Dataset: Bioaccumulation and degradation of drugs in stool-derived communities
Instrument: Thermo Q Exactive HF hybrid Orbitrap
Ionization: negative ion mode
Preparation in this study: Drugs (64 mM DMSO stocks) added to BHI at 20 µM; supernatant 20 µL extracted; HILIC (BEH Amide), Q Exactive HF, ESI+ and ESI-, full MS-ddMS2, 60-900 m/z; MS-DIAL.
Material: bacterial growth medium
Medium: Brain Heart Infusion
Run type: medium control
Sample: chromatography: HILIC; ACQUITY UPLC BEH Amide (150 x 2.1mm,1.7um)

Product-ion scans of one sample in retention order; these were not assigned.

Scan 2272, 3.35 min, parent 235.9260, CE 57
64.360 87
67.745 76
67.794 81
105.668 84
105.679 100
118.460 98
146.740 88

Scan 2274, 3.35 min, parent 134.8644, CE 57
70.145 6
76.517 7
82.252 6
84.305 6
97.482 6
134.865 100

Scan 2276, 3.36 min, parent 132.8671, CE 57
53.395 6
54.874 6
57.659 6
86.754 6
99.049 7
102.444 6
116.948 6
125.815 6
132.867 100

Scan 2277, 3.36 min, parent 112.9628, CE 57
68.995 100

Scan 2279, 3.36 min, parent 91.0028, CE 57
53.328 100
58.233 89
73.149 100
88.796 100

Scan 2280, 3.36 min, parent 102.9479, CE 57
63.678 72
72.650 80
87.924 100

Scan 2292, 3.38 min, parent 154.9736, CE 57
66.993 65
78.958 8
87.986 7
110.021 8
110.983 100
154.974 24

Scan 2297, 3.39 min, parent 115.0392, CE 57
68.995 93
84.005 85
97.931 100

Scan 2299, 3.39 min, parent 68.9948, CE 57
53.268 3
53.293 3
64.448 2
68.995 100

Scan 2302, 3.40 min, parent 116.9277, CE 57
68.995 4
84.005 4
99.925 82
116.928 100

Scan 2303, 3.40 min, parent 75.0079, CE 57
57.920 15
58.920 15
73.070 14
75.008 100

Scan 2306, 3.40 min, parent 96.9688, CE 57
78.958 100
79.956 5
96.969 12

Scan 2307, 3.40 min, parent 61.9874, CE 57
61.987 100

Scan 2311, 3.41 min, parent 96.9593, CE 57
78.958 100
79.956 6
96.959 24

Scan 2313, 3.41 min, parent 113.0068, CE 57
68.995 100

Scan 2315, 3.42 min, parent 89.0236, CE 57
54.589 14
56.276 16
59.744 15
60.633 17
89.024 100

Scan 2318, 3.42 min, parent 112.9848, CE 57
68.995 100
112.985 4

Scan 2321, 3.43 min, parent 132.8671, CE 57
50.442 6
58.981 7
59.623 6
80.062 7
132.867 100

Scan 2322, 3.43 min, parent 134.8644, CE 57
62.952 5
108.023 5
122.160 5
134.865 100

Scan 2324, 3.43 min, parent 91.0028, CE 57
51.109 84
55.041 90
58.600 99
59.003 100
67.151 88
81.181 82

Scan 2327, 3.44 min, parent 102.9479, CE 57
76.234 88
94.941 100

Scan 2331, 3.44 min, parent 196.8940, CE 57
51.034 5
61.094 4
78.958 100
152.904 86
184.895 5
196.894 19

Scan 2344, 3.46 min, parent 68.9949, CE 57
53.352 2
60.814 2
64.229 3
68.995 100

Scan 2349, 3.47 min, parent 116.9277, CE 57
69.899 2
99.925 68
116.928 100

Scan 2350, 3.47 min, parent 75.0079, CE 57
73.417 16
75.008 100

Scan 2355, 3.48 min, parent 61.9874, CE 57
53.437 1
61.987 100

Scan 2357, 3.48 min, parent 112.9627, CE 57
68.995 100

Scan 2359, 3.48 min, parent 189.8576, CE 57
61.987 30
143.865 100
161.875 95
167.983 16
189.857 21

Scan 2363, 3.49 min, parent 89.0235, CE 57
50.962 18
62.693 18
65.163 18
69.470 19
85.162 24
89.023 100

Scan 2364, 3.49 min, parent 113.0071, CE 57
68.995 100
